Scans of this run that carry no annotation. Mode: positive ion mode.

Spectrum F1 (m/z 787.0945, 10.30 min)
157.1250,100 / 99.0811,73 / 117.0932,59 / 215.1680,39 / 184.0802,37 / 115.0776,29 / 233.1772,29 / 785.5219,26 / 159.1398,25 / 87.0429,24 / 175.1351,23 / 158.1295,22 / 408.3056,20 / 487.3284,19 / 176.1346,19 / 371.2473,17 / 255.1646,17 / 429.2914,17 / 295.1858,16 / 177.1254,15 / 206.1421,15 / 291.2255,15

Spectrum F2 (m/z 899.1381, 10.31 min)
87.0462,100 / 203.1322,75 / 117.0931,47 / 175.1364,45 / 233.1781,35 / 115.0773,29 / 229.1432,27 / 99.0827,25 / 475.2993,23 / 145.0896,22 / 417.2553,22 / 200.1261,21 / 261.1728,20 / 157.1245,20 / 319.2181,17 / 359.2060,16 / 204.1357,15 / 255.1588,13 / 341.1993,13 / 258.1655,13 / 349.2706,13 / 533.3436,13

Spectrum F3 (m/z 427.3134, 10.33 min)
427.3107,100 / 324.3376,26 / 425.3763,18 / 121.0699,16 / 137.0661,15 / 278.2219,13 / 319.2018,12 / 101.0731,11 / 101.0591,11 / 175.1546,10 / 385.1872,8 / 325.3365,8 / 423.9875,8 / 345.2093,8 / 280.0720,8 / 357.3180,8 / 368.3676,8 / 349.1319,7 / 123.1194,7 / 195.0736,7 / 367.1476,7 / 237.1085,7

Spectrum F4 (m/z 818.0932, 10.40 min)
157.1251,100 / 206.1420,45 / 99.0831,44 / 117.0913,33 / 215.1696,30 / 115.0756,25 / 233.1801,24 / 815.5491,19 / 429.2931,18 / 371.2528,18 / 331.2550,16 / 291.2212,15 / 177.1205,14 / 353.2317,13 / 597.4448,13 / 293.7116,12 / 295.1928,12 / 814.5538,12 / 411.2904,11 / 389.2948,11 / 264.1832,11 / 82.0748,10

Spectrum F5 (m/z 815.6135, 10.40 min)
157.1245,100 / 215.1669,51 / 233.1790,35 / 117.0946,29 / 99.0832,23 / 115.0758,20 / 429.2830,18 / 273.2115,17 / 291.2221,17 / 175.1346,16 / 407.3142,14 / 295.1921,13 / 184.8949,13 / 350.2806,12 / 101.0991,12 / 177.1214,12 / 293.7048,12 / 206.1411,12 / 234.1910,12 / 262.2109,12 / 580.4485,12 / 161.1216,12

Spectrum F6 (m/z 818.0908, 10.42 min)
157.1253,100 / 273.2083,33 / 99.0839,31 / 177.1207,30 / 235.1654,25 / 175.1405,24 / 117.0930,22 / 215.1673,21 / 233.1812,15 / 469.3259,15 / 158.1333,15 / 206.1442,13 / 331.2593,12 / 487.3351,12 / 353.2365,11 / 818.0924,11 / 100.0844,11 / 815.5616,11 / 166.1339,9 / 216.1755,9 / 311.1836,9 / 264.1854,9

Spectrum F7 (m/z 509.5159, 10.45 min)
282.2856,100 / 254.2535,91 / 253.2677,23 / 299.3110,21 / 255.2565,18 / 283.2902,18 / 271.2804,12 / 281.3007,11 / 310.3154,9 / 300.3133,6 / 226.2207,5 / 256.2694,4

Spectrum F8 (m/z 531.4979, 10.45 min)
531.4984,100 / 166.9987,4 / 135.1252,4 / 153.0104,4 / 194.1837,3 / 360.3502,3 / 338.9850,3 / 162.8983,3 / 249.0755,3 / 428.2646,3 / 506.1403,3 / 529.4102,3 / 240.7411,3 / 283.2689,3 / 321.1091,3 / 375.3877,3 / 483.3471,3 / 468.2957,3 / 366.8589,2 / 276.2431,2 / 407.1466,2 / 441.3135,2

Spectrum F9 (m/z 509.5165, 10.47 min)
282.2852,100 / 254.2542,93 / 310.3197,21 / 271.2806,21 / 255.2586,20 / 283.2888,20 / 253.2689,18 / 299.3117,18 / 281.3009,13 / 226.2219,13 / 82.9918,5 / 284.2870,4 / 509.5128,4

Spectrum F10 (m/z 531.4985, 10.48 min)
531.4991,100 / 529.4171,6 / 84.0454,5 / 346.2784,4 / 89.0635,4 / 485.3599,4 / 389.2056,3 / 455.3387,3 / 285.2566,3 / 483.2687,3 / 269.2534,3 / 473.2780,3 / 528.3433,3 / 218.8447,3 / 301.2971,3 / 339.0620,3 / 241.2196,3 / 529.4999,3 / 313.2107,3 / 227.2197,3 / 365.3148,3 / 406.3810,3

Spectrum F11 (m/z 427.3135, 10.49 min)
427.3157,100 / 324.3346,14 / 341.1995,14 / 89.0653,13 / 301.1522,13 / 179.1079,13 / 344.3906,13 / 198.1068,12 / 405.9683,12 / 425.3220,12 / 196.9947,10 / 331.2771,10 / 425.2931,10 / 101.0594,10 / 195.1046,10 / 283.1118,10 / 375.3532,9 / 147.0281,9 / 227.1358,9 / 425.2216,9 / 311.3032,8 / 163.1166,8

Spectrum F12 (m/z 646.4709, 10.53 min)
447.3035,100 / 389.2663,73 / 487.3334,59 / 563.3896,58 / 233.1825,53 / 467.8281,53 / 525.3682,48 / 621.4392,48 / 331.2164,47 / 156.0426,47 / 117.0961,45 / 351.2334,45 / 313.2048,45 / 115.0797,41 / 643.5491,40 / 505.3481,39 / 186.1267,39 / 371.2481,39 / 109.0993,37 / 224.1793,37 / 292.6776,37 / 506.3482,37

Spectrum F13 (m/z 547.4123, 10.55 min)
305.1461,100 / 193.0186,82 / 306.1510,25 / 323.1564,12 / 194.0201,9 / 101.0735,6 / 307.1590,5 / 211.0284,5

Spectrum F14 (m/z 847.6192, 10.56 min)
157.1256,100 / 215.1715,39 / 117.0965,37 / 233.1772,29 / 175.1380,27 / 115.0773,23 / 430.3013,22 / 99.0823,20 / 273.2132,20 / 371.2491,19 / 349.2614,18 / 159.1411,18 / 177.1198,17 / 101.0975,15 / 134.0392,13 / 428.1336,13 / 701.5111,13 / 231.1656,13 / 429.0102,13 / 707.5443,13 / 206.1481,13 / 429.2852,13

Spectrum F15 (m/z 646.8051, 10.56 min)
117.0943,100 / 447.3008,49 / 157.1231,49 / 621.4376,47 / 409.2772,45 / 505.3484,45 / 380.2551,43 / 371.2497,39 / 291.2249,38 / 389.2586,32 / 186.1289,32 / 313.2049,32 / 331.2195,28 / 467.3176,28 / 115.0755,27 / 233.1793,27 / 99.0840,24 / 622.4434,24 / 175.1389,23 / 387.2437,23 / 487.3290,22 / 448.3010,22

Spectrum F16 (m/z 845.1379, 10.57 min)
157.1260,100 / 215.1696,59 / 117.0950,43 / 233.1758,28 / 177.1256,23 / 99.0836,21 / 158.1283,17 / 118.0973,17 / 527.3847,16 / 115.0779,16 / 206.1442,15 / 429.2946,15 / 175.1381,14 / 159.1438,13 / 522.4202,13 / 411.2755,13 / 823.5629,12 / 116.0820,11 / 232.1641,11 / 273.2160,11 / 98.9383,11 / 603.4315,11

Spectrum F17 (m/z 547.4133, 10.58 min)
305.1461,100 / 193.0185,57 / 306.1500,22 / 323.1602,20 / 211.0315,9 / 545.4096,8 / 165.0231,8 / 194.0239,7 / 313.0748,5 / 149.0241,4 / 544.5063,4 / 163.0386,4 / 210.1319,4 / 307.1827,4 / 305.0217,4 / 210.8790,4

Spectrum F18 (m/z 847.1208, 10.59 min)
157.1261,100 / 99.0833,46 / 233.1808,37 / 215.1693,32 / 118.1011,26 / 177.1205,26 / 175.1382,24 / 273.2159,24 / 429.2924,22 / 371.2504,20 / 117.0954,18 / 99.1008,17 / 844.5737,17 / 427.2797,15 / 87.0434,15 / 101.0998,14 / 235.1637,14 / 115.0791,14 / 274.2188,14 / 313.2097,13 / 311.1887,13 / 319.7458,13

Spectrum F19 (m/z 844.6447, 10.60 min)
157.1268,100 / 117.0937,42 / 233.1807,32 / 215.1720,21 / 175.1389,19 / 291.2216,18 / 159.1428,18 / 331.2587,17 / 235.1661,17 / 115.0781,15 / 200.1273,14 / 101.0998,14 / 45.9656,13 / 166.1271,12 / 206.1468,12 / 461.0001,11 / 719.5021,11 / 158.1363,11 / 44.9603,11 / 88.0517,11 / 290.7740,11 / 487.3347,10

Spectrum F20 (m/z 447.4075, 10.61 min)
445.2509,100 / 399.2432,48 / 341.2188,24 / 167.0352,17 / 251.0506,15 / 140.0480,15 / 201.0844,15 / 100.0370,13 / 430.0162,13 / 445.3669,13 / 215.0505,12 / 299.1451,12 / 183.0650,12 / 324.2741,12 / 184.8878,11 / 341.1933,11 / 82.9935,10 / 131.0526,10 / 382.2258,10 / 447.4081,10 / 312.6911,10 / 404.9767,10

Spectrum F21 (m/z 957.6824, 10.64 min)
203.1334,100 / 261.1764,41 / 200.1281,40 / 87.0455,40 / 229.1457,37 / 117.0932,34 / 957.6736,29 / 233.1766,29 / 457.3051,27 / 159.1372,22 / 175.1370,22 / 319.2157,22 / 417.2518,21 / 377.2507,20 / 341.2056,19 / 158.1340,19 / 371.2422,19 / 765.5242,17 / 244.1773,16 / 285.2192,16 / 204.1362,16 / 359.2099,15

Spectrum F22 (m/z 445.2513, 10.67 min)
445.2501,100 / 399.2451,25 / 443.3361,12 / 109.1034,10 / 180.1123,10 / 399.3423,10 / 292.1948,10 / 366.4213,10 / 442.2287,10 / 401.2475,10 / 400.2400,9 / 390.4066,9 / 134.0920,9 / 341.2472,9 / 343.1669,9 / 137.0967,9 / 341.2001,9 / 111.0767,8 / 257.1436,8 / 358.1385,8 / 228.8949,8 / 133.9746,8

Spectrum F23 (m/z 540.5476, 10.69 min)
256.2688,100 / 311.3016,73 / 540.5457,65 / 175.0208,52 / 284.2965,27 / 257.2742,27 / 282.2872,26 / 312.3033,24 / 283.2751,21 / 537.2653,18 / 537.4720,17 / 274.2826,16 / 84.0808,13 / 95.0849,13 / 371.2125,11 / 281.3099,11 / 88.0785,11 / 102.0911,10 / 475.0612,10 / 417.0377,10 / 175.1576,10 / 247.0778,10

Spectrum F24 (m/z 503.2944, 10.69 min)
503.2946,100 / 457.2874,20 / 501.3789,15 / 401.2553,10 / 51.9065,9 / 339.1582,8 / 458.3001,8 / 335.1489,8 / 348.0265,7 / 501.5218,7 / 225.2222,7 / 338.1618,7 / 241.1114,7 / 444.3590,7 / 200.0673,7 / 231.0926,7 / 242.1219,7 / 268.2365,7 / 339.0361,7 / 216.0801,6 / 249.0629,6 / 265.9913,6

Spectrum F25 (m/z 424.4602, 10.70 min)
424.4608,100 / 200.2042,16 / 90.9855,11 / 298.3194,11 / 172.1691,11 / 324.3298,9 / 256.0448,8 / 264.0625,8 / 336.2490,8 / 390.1119,8 / 322.6569,8 / 239.1582,7 / 382.0185,7 / 408.3910,7 / 156.1369,7 / 199.0030,7 / 206.0131,7 / 54.9343,6 / 242.2889,6 / 293.1810,6 / 377.2967,6 / 389.7899,6

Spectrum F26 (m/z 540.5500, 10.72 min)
540.5486,100 / 256.2710,76 / 175.0197,69 / 311.3026,39 / 283.2721,35 / 371.1779,24 / 284.3010,18 / 282.2906,17 / 538.4725,17 / 312.3076,16 / 80.9481,16 / 284.3515,15 / 257.2764,15 / 135.9774,15 / 274.2833,15 / 107.9688,14 / 180.1021,14 / 534.7614,13 / 102.0915,13 / 147.1225,13 / 165.0652,13 / 498.1234,13

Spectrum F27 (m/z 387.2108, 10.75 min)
387.2105,100 / 341.2041,45 / 385.2657,45 / 385.2929,20 / 219.8999,13 / 95.0932,12 / 118.9648,12 / 179.1487,12 / 297.2473,12 / 117.9651,11 / 345.2229,11 / 367.1161,10 / 152.0757,10 / 162.9981,10 / 342.2165,10 / 344.9829,10 / 341.2599,9 / 281.2397,9 / 304.9883,9 / 324.3930,9 / 270.1428,9 / 115.9678,9

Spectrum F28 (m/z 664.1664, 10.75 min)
136.0650,100 / 200.1299,51 / 87.0459,36 / 175.1381,36 / 186.1295,35 / 203.1352,34 / 145.0899,33 / 389.2649,28 / 117.0956,28 / 417.2577,28 / 371.2579,27 / 510.3498,26 / 649.4186,26 / 621.4354,26 / 313.2054,25 / 516.3827,25 / 496.3469,24 / 115.0767,23 / 175.0260,23 / 390.2711,23 / 255.1634,21 / 233.1818,21

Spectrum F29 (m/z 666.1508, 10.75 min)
117.0940,100 / 371.2487,84 / 87.0462,59 / 215.1467,56 / 341.1991,55 / 136.0653,50 / 487.3343,49 / 175.1408,45 / 331.2190,44 / 203.1334,40 / 351.2303,40 / 261.1756,37 / 273.1924,35 / 621.4413,34 / 233.1807,34 / 505.3409,33 / 186.1355,32 / 389.2678,32 / 563.3980,32 / 649.4451,31 / 255.1583,30 / 583.4072,28

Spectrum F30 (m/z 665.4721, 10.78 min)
117.0949,100 / 389.2580,74 / 175.1370,66 / 233.1802,55 / 313.2098,55 / 505.3463,54 / 447.3053,50 / 417.2522,40 / 136.0654,38 / 203.1342,38 / 496.3379,38 / 380.2605,36 / 621.4340,34 / 438.7940,33 / 563.3929,32 / 313.7082,31 / 342.2334,30 / 467.3225,30 / 545.3928,29 / 115.0770,28 / 475.2977,28 / 176.1369,27

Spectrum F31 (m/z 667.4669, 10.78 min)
667.4596,100 / 87.0477,58 / 447.2979,57 / 621.4418,54 / 117.0937,53 / 233.1796,41 / 603.4389,37 / 475.3001,35 / 261.1785,34 / 505.3467,34 / 525.3610,34 / 417.2515,30 / 467.8221,29 / 481.3190,29 / 203.1345,28 / 409.2793,28 / 568.3771,28 / 255.1628,27 / 661.4630,27 / 99.0850,26 / 438.2886,26 / 563.3900,26

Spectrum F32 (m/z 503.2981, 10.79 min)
503.2959,100 / 457.2877,31 / 458.2967,13 / 399.2804,12 / 193.0201,11 / 256.1509,11 / 391.0998,10 / 159.9966,10 / 98.9841,9 / 105.0739,9 / 220.1975,9 / 353.3218,9 / 501.3845,9 / 242.2838,9 / 485.5721,9 / 199.1386,8 / 418.9987,8 / 205.1076,8 / 239.9039,8 / 400.2343,8 / 90.9783,8 / 189.0551,8

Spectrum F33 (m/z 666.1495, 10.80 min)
117.0932,100 / 87.0473,65 / 389.2617,62 / 136.0645,60 / 475.2946,60 / 186.1283,56 / 447.3050,56 / 203.1326,53 / 371.2470,50 / 563.3868,47 / 175.1380,47 / 301.1838,41 / 157.1271,38 / 591.3979,38 / 467.3203,37 / 533.3453,37 / 554.3912,36 / 496.3360,35 / 505.3502,35 / 568.8916,34 / 438.3004,31 / 116.0770,30

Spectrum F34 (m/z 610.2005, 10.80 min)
355.0801,100 / 299.0678,78 / 239.0999,44 / 281.0540,37 / 221.0911,32 / 285.0157,32 / 87.0455,30 / 400.9966,28 / 149.0506,27 / 151.0429,25 / 147.0704,24 / 167.0616,23 / 356.0772,22 / 267.0063,22 / 402.9890,22 / 301.0635,20 / 416.0460,19 / 225.0517,19 / 357.0786,16 / 295.1261,16 / 304.9953,16 / 346.0397,15

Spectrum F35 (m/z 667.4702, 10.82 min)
667.4722,100 / 175.1389,61 / 233.1819,60 / 117.0939,59 / 87.0483,59 / 438.2984,57 / 612.4229,54 / 563.3961,53 / 188.0757,47 / 467.3224,45 / 505.3529,45 / 389.2578,41 / 621.4353,41 / 351.2389,41 / 496.3460,38 / 475.3144,37 / 510.3370,35 / 229.1428,34 / 487.3418,34 / 447.3047,33 / 341.2004,32 / 197.1219,31

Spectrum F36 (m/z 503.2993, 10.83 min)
503.2980,100 / 457.2878,59 / 501.3904,54 / 458.2975,14 / 118.9759,14 / 317.3429,13 / 144.9394,11 / 183.0706,11 / 412.8052,10 / 143.0382,10 / 265.0572,10 / 115.9637,10 / 122.1035,10 / 284.9934,9 / 500.5289,9 / 191.1801,9 / 500.4488,9 / 399.2538,9 / 400.2515,9 / 477.2209,8 / 353.2445,8 / 291.2428,8

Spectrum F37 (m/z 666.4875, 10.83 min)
117.0945,100 / 175.1432,97 / 663.5112,79 / 87.0448,78 / 621.4376,77 / 136.0663,76 / 389.2588,69 / 429.3035,66 / 563.3895,59 / 342.7330,57 / 233.1828,56 / 244.1653,56 / 356.2212,54 / 525.8869,52 / 438.3015,51 / 291.2247,50 / 663.4633,48 / 447.3087,47 / 351.2320,46 / 409.2826,45 / 380.2675,44 / 516.3522,43

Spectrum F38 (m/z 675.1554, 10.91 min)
117.0957,100 / 87.0479,93 / 175.1363,91 / 200.1312,70 / 157.1259,57 / 417.2558,51 / 448.3231,46 / 457.2870,44 / 670.9752,43 / 341.2022,42 / 447.3055,42 / 256.1613,42 / 554.3916,40 / 229.1465,39 / 621.4337,39 / 135.0893,38 / 597.9075,38 / 476.3028,37 / 99.0853,37 / 649.4504,37 / 111.0460,36 / 505.3484,36

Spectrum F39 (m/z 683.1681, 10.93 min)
117.0946,100 / 495.2804,71 / 551.3444,57 / 87.0470,54 / 607.4083,51 / 186.1293,47 / 203.1339,47 / 157.1289,44 / 552.3497,44 / 663.4722,38 / 608.4106,36 / 175.1379,36 / 115.0787,34 / 496.2849,33 / 233.1805,33 / 417.2591,30 / 481.3104,29 / 261.1758,29 / 439.2183,29 / 197.1221,28 / 554.4016,28 / 664.4831,28

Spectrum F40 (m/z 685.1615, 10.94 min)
233.1842,100 / 203.1331,87 / 87.0475,86 / 117.0928,65 / 200.1262,63 / 261.1805,55 / 145.0907,46 / 475.3067,46 / 649.4355,45 / 341.2020,43 / 175.1379,42 / 487.3294,41 / 291.2247,38 / 552.3480,38 / 496.2833,37 / 533.3485,37 / 458.3011,34 / 510.3442,33 / 400.2640,32 / 423.2761,31 / 88.0502,31 / 452.7986,31

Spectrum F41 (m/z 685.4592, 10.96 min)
685.4589,100 / 87.0469,8 / 117.0940,7 / 553.3542,5 / 609.4200,3 / 233.1826,3 / 417.2552,3 / 176.1396,3 / 552.3500,3 / 497.2885,3 / 261.1760,3 / 175.1391,3 / 441.2259,2 / 665.4796,2 / 505.3528,2 / 203.1324,2 / 313.2058,2 / 341.2079,2 / 200.1275,2 / 439.2249,2 / 671.1367,2 / 255.1647,2

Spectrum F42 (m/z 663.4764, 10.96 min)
495.2833,100 / 551.3482,87 / 439.2167,42 / 607.4109,39 / 496.2859,38 / 552.3520,34 / 608.4150,29 / 663.4757,22 / 383.1512,19 / 497.2877,15 / 136.0665,13 / 440.2235,13 / 553.3565,12 / 496.3530,5 / 363.1819,5 / 251.0595,4 / 383.1969,4 / 609.4180,4

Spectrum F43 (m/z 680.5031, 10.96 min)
495.2829,100 / 551.3470,93 / 607.4122,80 / 663.4752,66 / 608.4138,49 / 552.3514,42 / 496.2860,41 / 439.2178,25 / 664.4782,24 / 677.4339,11 / 440.2231,10 / 87.0471,9 / 609.4139,8 / 553.3561,8 / 497.2916,8 / 665.4873,7 / 175.1364,6 / 383.1511,5 / 678.4359,5 / 417.2620,4

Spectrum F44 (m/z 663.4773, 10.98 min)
495.2826,100 / 551.3477,52 / 439.2189,37 / 607.4106,37 / 496.2849,32 / 552.3501,20 / 440.2170,16 / 383.1561,10 / 608.4141,10 / 663.4747,10 / 136.0656,7 / 609.4268,7 / 497.2877,6 / 117.0758,4 / 661.5685,4

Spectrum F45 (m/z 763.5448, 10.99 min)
101.0743,100 / 102.0778,11 / 102.1317,9 / 98.0771,6 / 103.1335,6 / 132.0410,6 / 423.7887,5 / 177.1200,5 / 496.2702,5 / 314.7042,5 / 117.0887,5 / 563.5024,5 / 622.4575,4 / 103.0810,4 / 388.7473,4 / 697.3979,4 / 359.2495,4

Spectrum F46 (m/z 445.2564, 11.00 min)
445.2552,100 / 443.3449,25 / 352.6906,17 / 399.2503,17 / 262.0536,16 / 353.1887,16 / 400.2534,15 / 166.1078,13 / 324.6600,13 / 353.6892,13 / 129.0225,12 / 187.1098,12 / 356.2789,12 / 140.9824,12 / 354.1799,12 / 179.0912,11 / 191.1506,11 / 401.2897,11 / 173.1422,11 / 226.1387,10 / 354.6897,10 / 268.2755,10

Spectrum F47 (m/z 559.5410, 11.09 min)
559.5391,100 / 515.3469,12 / 311.3136,11 / 128.1622,9 / 458.3100,8 / 255.2423,7 / 526.4080,6 / 516.3479,6 / 469.3266,6 / 110.0377,6 / 258.1120,6 / 216.9354,6 / 448.9344,6 / 557.5654,6 / 312.3234,6 / 175.0215,5 / 185.9870,5 / 203.0771,5 / 269.2551,5 / 310.9372,5 / 513.3582,5 / 178.1652,5

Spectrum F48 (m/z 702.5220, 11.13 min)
203.1353,100 / 87.0474,79 / 117.0961,62 / 233.1850,53 / 200.1259,47 / 175.1369,40 / 359.2202,38 / 341.2060,35 / 319.2241,30 / 475.3162,30 / 597.4066,29 / 417.2601,28 / 229.1477,24 / 533.3553,23 / 291.2245,21 / 313.2104,21 / 258.1773,21 / 349.2686,21 / 569.3962,21 / 356.2321,20 / 429.3118,20 / 81.0744,20

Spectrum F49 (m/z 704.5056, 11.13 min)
203.1346,100 / 87.0478,89 / 117.0948,41 / 417.2621,38 / 233.1856,38 / 533.3438,32 / 589.3761,29 / 115.0807,28 / 157.1268,28 / 200.1250,27 / 423.2811,25 / 475.3074,22 / 175.1374,21 / 341.2045,19 / 204.1376,19 / 258.1750,18 / 145.0918,18 / 186.1343,17 / 229.1550,17 / 349.2760,17 / 385.2491,16 / 255.1687,16

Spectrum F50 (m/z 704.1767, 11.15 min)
203.1354,100 / 87.0476,95 / 229.1502,47 / 261.1795,43 / 175.1422,42 / 117.0949,41 / 200.1300,37 / 233.1855,36 / 475.3077,35 / 417.2623,31 / 533.3519,27 / 591.4029,26 / 371.2606,23 / 481.3209,23 / 359.2198,23 / 394.2598,23 / 649.4453,22 / 655.4503,22 / 255.1693,21 / 646.9529,20 / 234.1867,20 / 690.1459,20

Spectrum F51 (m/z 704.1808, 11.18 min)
417.2622,100 / 117.0960,91 / 87.0482,69 / 203.1361,60 / 475.3107,44 / 175.1423,42 / 200.1294,41 / 145.0929,39 / 229.1523,39 / 234.1863,38 / 371.2585,38 / 233.1867,32 / 423.2867,28 / 438.3145,27 / 313.2084,26 / 365.2384,26 / 341.2087,24 / 655.4433,24 / 487.3497,23 / 510.3510,23 / 655.9500,22 / 682.5090,22

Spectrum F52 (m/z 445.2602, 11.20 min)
445.2602,100 / 399.2500,39 / 443.3543,34 / 341.2079,20 / 400.2553,14 / 159.0328,13 / 384.0541,12 / 353.2496,12 / 342.2101,11 / 293.0751,11 / 392.1965,10 / 140.9839,10 / 190.9053,10 / 318.9609,10 / 369.2775,10 / 402.0012,10 / 215.1303,9 / 147.1180,9 / 311.0609,9 / 357.2101,9 / 401.2549,9 / 410.2864,9

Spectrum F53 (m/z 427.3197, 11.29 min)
427.3224,100 / 324.3359,42 / 357.1738,17 / 167.0146,15 / 212.9918,15 / 177.1265,14 / 137.1434,14 / 199.0068,14 / 333.3634,14 / 425.3139,14 / 241.1560,13 / 425.1884,13 / 345.9518,12 / 238.9537,12 / 233.9070,12 / 278.7187,12 / 101.0632,12 / 221.7640,12 / 283.2976,12 / 367.3914,12 / 299.9996,11 / 295.2598,11

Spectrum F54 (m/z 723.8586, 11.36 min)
87.0480,100 / 203.1337,83 / 117.0977,60 / 233.1853,46 / 417.2585,40 / 200.1256,30 / 229.1544,29 / 258.1756,25 / 261.1785,23 / 649.4371,23 / 158.1351,21 / 197.1236,21 / 319.2224,20 / 429.2980,20 / 204.1422,19 / 655.9492,19 / 423.2766,19 / 175.1403,18 / 145.0922,17 / 186.1273,17 / 262.1855,16 / 655.4637,16

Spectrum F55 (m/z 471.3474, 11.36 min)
471.3488,100 / 287.0646,11 / 328.2077,10 / 159.0850,10 / 189.1346,10 / 343.2361,9 / 387.0316,9 / 221.0247,9 / 403.2608,9 / 186.0604,9 / 277.1579,9 / 336.0843,9 / 78.9302,8 / 333.2004,8 / 193.1667,8 / 337.0471,8 / 115.9682,8 / 117.9635,8 / 268.3004,8 / 385.2072,8 / 170.9792,7 / 319.1341,7

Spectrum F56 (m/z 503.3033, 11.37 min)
503.3044,100 / 501.4040,23 / 333.0117,19 / 399.2512,15 / 458.3145,12 / 262.9930,12 / 445.2650,12 / 463.1609,12 / 274.1378,11 / 501.3514,11 / 135.0077,11 / 306.2334,11 / 222.9203,11 / 322.2635,10 / 343.2397,10 / 486.7411,10 / 323.0991,10 / 378.3262,10 / 389.2209,10 / 457.3583,10 / 172.9657,9 / 501.5584,9

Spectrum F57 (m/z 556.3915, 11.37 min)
87.0467,100 / 311.3042,84 / 133.0889,70 / 327.2145,68 / 107.9747,59 / 89.0652,55 / 92.8877,49 / 256.2662,49 / 161.0872,49 / 554.5293,48 / 343.2103,46 / 234.1840,46 / 328.2222,45 / 408.1018,44 / 553.3925,43 / 531.5341,42 / 476.5710,41 / 522.8250,40 / 312.3090,40 / 385.1877,40 / 509.4967,40 / 554.4637,40

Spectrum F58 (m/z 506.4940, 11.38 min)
506.4922,100 / 503.3001,8 / 504.3031,6 / 134.0996,5 / 434.3964,4 / 435.4034,3 / 246.2490,3 / 458.3028,2 / 298.1091,2 / 349.2547,2 / 282.2878,2 / 393.1095,2 / 457.2943,2 / 399.2599,2 / 438.0665,2 / 233.0992,2 / 211.1363,2 / 326.0755,2 / 97.0274,2 / 117.9603,2 / 457.3307,2 / 364.3192,2

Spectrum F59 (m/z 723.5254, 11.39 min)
87.0480,100 / 203.1367,40 / 591.4010,37 / 115.0833,32 / 117.0959,30 / 475.3053,27 / 510.3488,26 / 707.4866,25 / 233.1868,25 / 419.2656,25 / 175.1390,24 / 261.1816,20 / 684.4819,20 / 345.2353,19 / 88.0485,19 / 157.1279,19 / 592.4070,19 / 319.2248,17 / 568.8988,17 / 559.8771,17 / 418.2683,16 / 597.4018,16

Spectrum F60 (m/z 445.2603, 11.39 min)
445.2592,100 / 443.3598,18 / 399.2523,14 / 400.2558,13 / 443.3138,13 / 341.2099,11 / 353.2468,11 / 172.9997,9 / 97.0724,9 / 277.0851,9 / 312.1480,9 / 143.8113,9 / 181.1043,9 / 151.0866,8 / 295.1986,8 / 269.1640,8 / 342.2193,8 / 327.0167,8 / 363.9666,7 / 387.2506,7 / 417.2206,7 / 371.3233,7

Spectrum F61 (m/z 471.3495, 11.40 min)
471.3490,100 / 213.0442,16 / 468.4641,13 / 104.9940,13 / 469.3288,13 / 374.9831,12 / 180.9946,11 / 468.5028,11 / 281.0004,11 / 264.0871,10 / 439.3990,10 / 293.1562,10 / 355.0146,10 / 312.3131,10 / 234.0623,9 / 304.9823,9 / 320.9658,9 / 302.2872,9 / 90.9797,9 / 213.0094,9 / 230.2488,9 / 427.2803,9

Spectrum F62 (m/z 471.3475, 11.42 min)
471.3433,100 / 189.2267,16 / 407.2009,13 / 469.4651,13 / 226.9834,13 / 167.1297,12 / 184.0556,11 / 233.9427,11 / 405.9743,10 / 442.9923,10 / 468.5481,10 / 469.3734,9 / 433.4457,9 / 123.0156,9 / 305.9920,9 / 263.0305,9 / 286.8680,9 / 171.1448,8 / 308.6791,8 / 195.1214,8 / 211.0227,8 / 302.2962,8

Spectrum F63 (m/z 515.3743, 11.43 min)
515.3699,100 / 117.9684,12 / 111.0490,12 / 257.2772,12 / 143.1272,12 / 180.9911,11 / 346.2539,11 / 363.0439,11 / 401.3889,11 / 88.0788,11 / 256.2671,10 / 450.0539,10 / 513.3817,10 / 253.2191,10 / 470.3308,10 / 513.3727,9 / 157.1071,9 / 195.1825,9 / 445.2589,9 / 512.5263,9 / 513.4330,9 / 330.8045,9

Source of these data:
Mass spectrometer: maXis
Method: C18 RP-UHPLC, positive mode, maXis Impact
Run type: blank
Project: Breast Milk metabolomics - Solvent Screen - take 2
Tags: human samples, breast milk
